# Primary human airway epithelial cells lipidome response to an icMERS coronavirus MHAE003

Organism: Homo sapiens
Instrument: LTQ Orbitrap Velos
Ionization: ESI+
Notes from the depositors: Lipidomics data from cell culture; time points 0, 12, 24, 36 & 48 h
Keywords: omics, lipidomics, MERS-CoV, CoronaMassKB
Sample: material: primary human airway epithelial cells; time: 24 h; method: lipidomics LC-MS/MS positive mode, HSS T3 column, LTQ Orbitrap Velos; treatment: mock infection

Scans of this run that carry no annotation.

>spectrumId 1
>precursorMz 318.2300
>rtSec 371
mass/charge | RA
--- | ---
99.096 | 6
163.126 | 5
169.203 | 5
170.983 | 7
176.138 | 8
179.098 | 8
197.204 | 4
201.215 | 5
202.150 | 4
215.027 | 4
224.082 | 5
226.865 | 8
230.292 | 6
234.297 | 6
272.286 | 12
299.372 | 35
301.365 | 100
310.232 | 9
END

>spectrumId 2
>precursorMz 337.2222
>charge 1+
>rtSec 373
mass/charge | RA
--- | ---
252.249 | 7
253.218 | 23
292.309 | 14
309.330 | 7
319.263 | 81
320.308 | 100
END

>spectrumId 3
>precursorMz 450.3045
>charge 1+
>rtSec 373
mass/charge | RA
--- | ---
115.121 | 6
123.148 | 19
125.132 | 5
157.166 | 4
171.200 | 5
181.108 | 7
195.151 | 4
292.349 | 15
311.370 | 7
334.316 | 9
359.334 | 6
362.375 | 6
363.390 | 7
369.398 | 21
374.347 | 8
376.429 | 7
377.419 | 7
387.414 | 47
391.468 | 19
392.437 | 100
393.471 | 5
404.228 | 15
405.493 | 30
414.808 | 5
415.452 | 10
432.448 | 55
433.465 | 30
441.731 | 6
END

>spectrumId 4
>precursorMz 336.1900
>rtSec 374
mass/charge | RA
--- | ---
252.239 | 59
308.308 | 19
318.299 | 100
319.154 | 4
END

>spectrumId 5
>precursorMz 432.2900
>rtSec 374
mass/charge | RA
--- | ---
97.046 | 6
123.159 | 21
125.166 | 7
137.076 | 10
139.168 | 11
171.165 | 13
193.218 | 9
205.233 | 6
215.276 | 7
239.272 | 11
251.292 | 7
256.316 | 6
292.247 | 7
293.270 | 7
304.371 | 6
313.373 | 7
319.308 | 8
321.030 | 15
323.244 | 13
327.330 | 6
330.394 | 6
348.335 | 6
351.345 | 21
353.423 | 11
355.222 | 12
358.420 | 6
359.368 | 26
369.352 | 94
372.404 | 15
381.314 | 7
386.658 | 10
387.413 | 67
397.321 | 49
400.418 | 23
414.359 | 98
415.357 | 100
END

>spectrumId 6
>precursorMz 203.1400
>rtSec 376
mass/charge | RA
--- | ---
74.101 | 100
113.086 | 15
133.156 | 5
140.119 | 20
143.148 | 5
147.172 | 4
156.187 | 6
175.221 | 17
END

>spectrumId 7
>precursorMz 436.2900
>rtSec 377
mass/charge | RA
--- | ---
292.367 | 9
335.401 | 5
372.351 | 8
373.371 | 53
378.417 | 13
391.414 | 80
401.399 | 5
404.285 | 5
418.378 | 100
419.331 | 18
420.214 | 5
END

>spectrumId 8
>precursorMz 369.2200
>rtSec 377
mass/charge | RA
--- | ---
136.998 | 10
167.217 | 5
177.228 | 9
181.234 | 5
183.168 | 8
197.217 | 9
211.263 | 6
221.255 | 8
225.267 | 5
237.233 | 18
238.089 | 6
241.294 | 4
249.278 | 5
253.229 | 12
255.294 | 5
283.345 | 4
295.270 | 23
305.327 | 5
309.274 | 25
311.289 | 17
313.376 | 5
324.397 | 9
325.232 | 5
335.297 | 6
337.299 | 29
351.360 | 100
352.290 | 37
END

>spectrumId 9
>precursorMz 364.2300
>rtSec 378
mass/charge | RA
--- | ---
140.143 | 12
224.186 | 6
292.202 | 7
346.248 | 100
END

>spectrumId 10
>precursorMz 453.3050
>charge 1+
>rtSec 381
mass/charge | RA
--- | ---
210.185 | 16
227.212 | 4
260.151 | 45
288.170 | 5
291.194 | 11
292.202 | 50
332.233 | 18
360.228 | 9
361.236 | 55
372.228 | 15
374.243 | 4
408.249 | 100
END

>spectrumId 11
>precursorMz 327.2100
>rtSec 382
mass/charge | RA
--- | ---
123.008 | 12
140.166 | 8
153.158 | 4
177.180 | 10
197.226 | 5
201.212 | 10
209.059 | 5
221.242 | 11
227.253 | 5
235.215 | 8
249.305 | 5
251.110 | 17
254.250 | 5
267.285 | 27
269.260 | 11
271.178 | 48
281.336 | 12
282.288 | 11
285.230 | 10
291.294 | 12
295.269 | 30
299.306 | 7
309.291 | 100
310.219 | 11
312.307 | 8
END

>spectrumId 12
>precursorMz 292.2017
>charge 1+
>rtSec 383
mass/charge | RA
--- | ---
124.156 | 6
154.088 | 6
192.228 | 4
206.200 | 5
209.226 | 82
210.266 | 12
218.225 | 8
229.070 | 4
234.229 | 9
236.263 | 6
260.324 | 14
264.294 | 9
273.199 | 7
274.313 | 100
275.335 | 20
END

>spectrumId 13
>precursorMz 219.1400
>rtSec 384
mass/charge | RA
--- | ---
149.114 | 7
159.194 | 7
161.190 | 13
163.192 | 6
173.195 | 5
177.228 | 9
191.226 | 10
201.212 | 100
201.939 | 12
END

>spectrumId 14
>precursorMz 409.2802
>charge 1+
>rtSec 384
mass/charge | RA
--- | ---
270.307 | 7
277.295 | 6
292.275 | 31
293.297 | 74
294.273 | 34
307.347 | 4
308.239 | 5
309.333 | 6
326.283 | 5
333.341 | 18
334.341 | 13
336.322 | 27
337.354 | 8
353.363 | 8
354.411 | 7
361.349 | 9
362.337 | 8
365.362 | 11
391.395 | 7
392.385 | 63
393.369 | 100
END

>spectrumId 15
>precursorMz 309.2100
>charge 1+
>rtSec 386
mass/charge | RA
--- | ---
109.149 | 7
123.133 | 8
181.220 | 7
195.214 | 5
207.215 | 6
235.291 | 10
239.258 | 4
249.315 | 12
251.281 | 19
291.338 | 100
END

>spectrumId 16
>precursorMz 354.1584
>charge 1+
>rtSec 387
mass/charge | RA
--- | ---
103.119 | 7
137.069 | 9
164.165 | 15
222.248 | 14
256.272 | 5
280.349 | 8
295.303 | 5
296.341 | 13
309.350 | 11
318.359 | 9
322.327 | 8
335.392 | 10
336.399 | 100
337.346 | 19
END

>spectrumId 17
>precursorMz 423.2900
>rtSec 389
mass/charge | RA
--- | ---
277.177 | 12
292.202 | 32
353.230 | 9
360.228 | 64
378.239 | 100
END

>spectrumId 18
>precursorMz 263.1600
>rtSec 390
mass/charge | RA
--- | ---
125.143 | 20
149.109 | 29
163.187 | 4
170.138 | 100
189.233 | 7
205.251 | 18
207.243 | 8
217.276 | 14
219.051 | 4
235.267 | 11
END

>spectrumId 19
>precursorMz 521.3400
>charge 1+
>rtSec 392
mass/charge | RA
--- | ---
123.082 | 18
137.075 | 7
157.184 | 9
174.206 | 4
181.100 | 26
215.232 | 59
253.283 | 5
255.294 | 7
269.277 | 6
292.352 | 8
329.326 | 5
339.370 | 19
372.422 | 6
381.445 | 4
393.261 | 6
407.453 | 5
408.471 | 21
409.368 | 25
411.355 | 10
427.285 | 31
444.237 | 6
445.371 | 100
447.454 | 7
458.462 | 20
461.443 | 16
462.764 | 14
463.444 | 87
476.520 | 15
485.562 | 8
489.386 | 21
502.812 | 11
503.472 | 52
504.478 | 8
END

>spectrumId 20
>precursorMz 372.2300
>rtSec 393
mass/charge | RA
--- | ---
270.289 | 4
288.330 | 100
309.358 | 19
327.366 | 50
354.352 | 65
355.372 | 61
END

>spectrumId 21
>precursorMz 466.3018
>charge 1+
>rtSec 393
mass/charge | RA
--- | ---
123.027 | 6
195.196 | 4
293.357 | 7
295.343 | 6
335.416 | 13
353.406 | 5
354.412 | 5
365.373 | 11
369.435 | 5
372.388 | 99
373.675 | 4
379.303 | 10
388.441 | 20
390.361 | 100
391.367 | 8
392.433 | 11
393.474 | 20
394.392 | 10
404.462 | 18
408.435 | 37
409.475 | 41
411.327 | 16
419.461 | 15
420.485 | 27
421.440 | 14
422.399 | 34
435.327 | 26
448.450 | 26
449.477 | 74
450.420 | 24
END

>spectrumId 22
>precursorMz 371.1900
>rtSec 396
mass/charge | RA
--- | ---
255.120 | 4
326.163 | 100
354.159 | 12
END

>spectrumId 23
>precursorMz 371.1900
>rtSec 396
mass/charge | RA
--- | ---
255.246 | 4
326.325 | 100
326.973 | 11
353.381 | 14
354.323 | 91
355.182 | 5
END

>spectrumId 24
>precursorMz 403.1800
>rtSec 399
mass/charge | RA
--- | ---
138.175 | 9
153.151 | 8
265.144 | 8
266.236 | 11
267.231 | 16
283.330 | 6
318.313 | 10
329.354 | 7
339.288 | 6
343.200 | 8
356.408 | 6
357.357 | 30
358.387 | 23
367.711 | 5
371.386 | 9
384.471 | 27
385.414 | 100
386.434 | 29
END

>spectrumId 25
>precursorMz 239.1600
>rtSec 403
mass/charge | RA
--- | ---
109.141 | 8
113.095 | 19
123.157 | 37
126.168 | 73
127.150 | 15
129.014 | 8
139.114 | 21
143.108 | 6
151.176 | 11
163.149 | 100
165.216 | 40
169.219 | 5
181.224 | 69
182.139 | 26
183.149 | 37
194.025 | 5
195.127 | 6
207.232 | 10
208.253 | 6
211.234 | 6
222.247 | 28
END

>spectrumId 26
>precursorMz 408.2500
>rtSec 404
mass/charge | RA
--- | ---
292.265 | 100
332.334 | 25
360.345 | 13
361.316 | 6
362.271 | 12
363.234 | 7
390.355 | 6
END

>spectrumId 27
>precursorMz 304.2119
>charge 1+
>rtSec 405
mass/charge | RA
--- | ---
126.926 | 8
134.852 | 4
141.159 | 9
204.138 | 4
220.262 | 5
221.247 | 5
237.227 | 19
266.940 | 4
268.312 | 8
286.339 | 100
289.324 | 5
END

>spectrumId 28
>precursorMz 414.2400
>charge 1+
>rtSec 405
mass/charge | RA
--- | ---
88.060 | 7
211.245 | 7
229.136 | 7
312.275 | 13
313.255 | 25
326.291 | 5
333.401 | 4
351.390 | 21
368.296 | 16
369.298 | 27
378.356 | 5
379.404 | 4
395.488 | 11
396.358 | 25
397.302 | 100
397.911 | 5
END

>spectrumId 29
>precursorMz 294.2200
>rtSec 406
mass/charge | RA
--- | ---
218.267 | 4
220.249 | 4
236.292 | 11
237.278 | 5
238.253 | 5
240.252 | 5
258.208 | 15
262.319 | 7
276.290 | 100
277.225 | 20
END

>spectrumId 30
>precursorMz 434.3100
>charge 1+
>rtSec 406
mass/charge | RA
--- | ---
121.145 | 5
123.059 | 5
318.363 | 4
332.357 | 9
333.342 | 100
353.384 | 8
371.407 | 17
376.370 | 11
388.424 | 4
389.423 | 70
399.488 | 4
416.439 | 34
417.368 | 16
END
